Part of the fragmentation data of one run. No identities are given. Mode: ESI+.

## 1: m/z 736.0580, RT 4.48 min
115.0358:16 160.0771:9 171.1110:9 205.0813:9 314.8711:8 319.1323:8 598.9667:8 644.0125:100 644.1002:8 645.0167:13

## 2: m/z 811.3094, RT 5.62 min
113.9667:7 114.0325:8 216.9684:7 245.0631:9 409.1876:8 425.0732:8 425.1366:100 425.2003:11 426.1397:24 427.1422:20

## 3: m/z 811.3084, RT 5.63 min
115.0347:13 228.1720:11 311.2555:12 343.3573:14 409.1480:17 409.1761:13 425.1389:100 426.1375:53 427.1375:30 761.6639:14

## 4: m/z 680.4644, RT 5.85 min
151.0059:38 171.0873:33 188.9652:37 200.9007:29 349.1826:33 365.2807:32 375.0329:36 392.7806:32 625.6886:29 680.4662:100

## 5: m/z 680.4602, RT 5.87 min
133.0832:29 151.0091:21 164.9883:28 232.0798:28 332.2144:30 496.1515:23 541.1627:30 619.0093:21 622.0242:26 680.4694:100

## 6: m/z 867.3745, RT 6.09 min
119.0864:3 207.0556:3 341.3007:3 437.1884:4 438.2078:3 453.1673:100 454.1700:17 455.1675:12 456.1737:4 569.0831:3

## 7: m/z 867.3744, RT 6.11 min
83.0819:4 243.0261:4 421.1522:5 437.1942:9 438.1853:6 453.1680:100 454.1713:28 455.1678:13 456.1760:6 577.0543:4

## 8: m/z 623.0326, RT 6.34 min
125.9889:17 331.9546:16 393.9740:17 413.9836:20 415.9710:19 455.9864:27 477.9908:23 540.0081:70 558.0170:42 623.0329:100

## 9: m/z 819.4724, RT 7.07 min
184.0725:41 185.0761:10 229.1425:9 343.2904:9 382.7911:10 421.2328:100 422.2349:26 423.2252:11 669.1091:9 817.7027:14

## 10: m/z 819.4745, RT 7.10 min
184.0737:100 185.0753:22 197.1153:11 211.9413:10 242.9208:9 375.3106:10 419.2901:11 421.2306:17 639.0257:9 645.0447:10

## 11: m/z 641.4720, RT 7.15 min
129.0686:11 184.0732:12 189.0718:10 299.1703:18 301.2368:10 321.2396:12 329.1417:12 343.2222:100 344.2258:16 585.2435:10

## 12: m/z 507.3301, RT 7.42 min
135.0304:13 136.0533:10 171.1161:14 215.0870:12 300.0169:10 382.1927:10 407.2280:10 487.3664:10 505.2791:10 507.3293:100

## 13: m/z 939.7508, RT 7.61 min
323.2523:11 336.9922:8 341.2007:14 345.2389:34 357.2315:19 635.4472:9 639.4833:100 640.4925:23 642.4919:10 643.4784:9

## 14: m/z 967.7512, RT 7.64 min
296.1899:11 345.2428:16 362.9897:21 639.4624:11 665.4669:11 667.4841:100 668.4876:30 669.4899:16 758.5608:11 797.6832:11

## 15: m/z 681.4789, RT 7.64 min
80.9440:12 123.0496:13 197.1095:11 323.2568:15 331.2258:11 345.2381:100 346.2407:16 379.2669:12 382.2216:11 383.2099:16

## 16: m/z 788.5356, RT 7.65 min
86.0949:11 88.0463:13 124.1149:13 125.0004:11 125.9554:12 184.0719:100 203.1266:22 204.1378:12 345.2348:24 346.2324:13

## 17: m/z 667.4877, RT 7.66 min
213.1091:16 321.2415:37 323.2559:19 345.2362:100 346.2451:32 366.2958:85 366.3495:17 367.2979:19 368.3080:17 667.4967:16

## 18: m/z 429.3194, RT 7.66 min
89.0620:16 131.0820:19 240.2636:12 289.1643:14 310.2881:14 322.2229:12 324.3366:16 339.2238:27 357.2314:20 429.3163:100

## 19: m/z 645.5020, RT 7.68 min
249.1599:16 281.2085:16 323.2576:14 324.2662:15 343.2202:22 345.2380:100 345.2801:15 346.2428:23 349.2809:16 432.2718:15

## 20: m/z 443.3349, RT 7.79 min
115.0409:13 147.1162:9 184.0705:11 220.0862:10 234.0462:12 283.2589:15 284.2588:12 300.2910:12 340.3199:14 443.3352:100

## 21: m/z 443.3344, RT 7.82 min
86.0690:8 98.0582:10 103.0936:8 189.0555:9 202.1001:11 280.1993:8 283.2581:10 284.2690:17 383.2974:9 443.3338:100

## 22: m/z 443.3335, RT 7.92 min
109.1006:9 133.9744:8 271.1529:9 283.2622:16 314.1728:9 316.3010:8 326.1552:9 341.3280:10 441.2931:8 443.3317:100

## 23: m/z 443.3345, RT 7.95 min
115.0387:9 165.9650:10 220.1746:10 259.0616:9 283.2699:10 355.0013:9 385.2334:12 398.3074:9 441.2195:9 443.3335:100

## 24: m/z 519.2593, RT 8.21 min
224.0260:9 251.0477:13 264.2742:7 341.3047:8 364.1740:9 405.3008:7 475.2169:7 475.2776:8 517.3657:7 519.2627:100

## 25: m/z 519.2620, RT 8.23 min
82.9462:8 220.1101:9 251.0440:8 251.0683:11 273.1142:11 307.1076:12 363.1801:11 364.1754:11 517.3615:9 519.2607:100

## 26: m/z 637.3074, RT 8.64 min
184.0727:21 252.2657:16 264.2669:22 337.0241:34 393.0869:45 394.0882:19 525.1863:30 581.2417:100 582.2471:42 637.3029:34

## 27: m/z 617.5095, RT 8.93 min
123.0452:33 204.9757:29 207.1358:33 264.2707:31 413.9714:28 455.9859:28 477.9962:43 540.0077:66 615.5795:32 617.5106:100

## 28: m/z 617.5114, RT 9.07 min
156.1427:37 192.9566:40 206.9687:40 333.2767:40 415.9662:51 469.3632:39 540.0103:78 558.0124:60 615.5750:41 617.5049:100

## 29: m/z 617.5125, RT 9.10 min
87.0418:42 184.0735:40 283.2634:40 415.9715:54 455.9847:47 477.9921:89 540.0013:100 558.0248:67 615.5724:48 617.5102:49

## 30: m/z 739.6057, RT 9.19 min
97.1019:6 120.9638:7 164.0060:15 184.0729:32 381.2971:100 382.3015:23 383.3064:6 577.5166:11 697.4717:6 698.4849:6

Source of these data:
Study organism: Homo sapiens
Mass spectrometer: maXis
Preparation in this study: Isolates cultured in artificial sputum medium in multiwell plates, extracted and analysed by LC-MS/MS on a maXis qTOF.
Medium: artificial sputum medium
Material: culture
Study: CF Strains ASM Media
Keywords: Cystic Fibrosis, isolates, pathogen
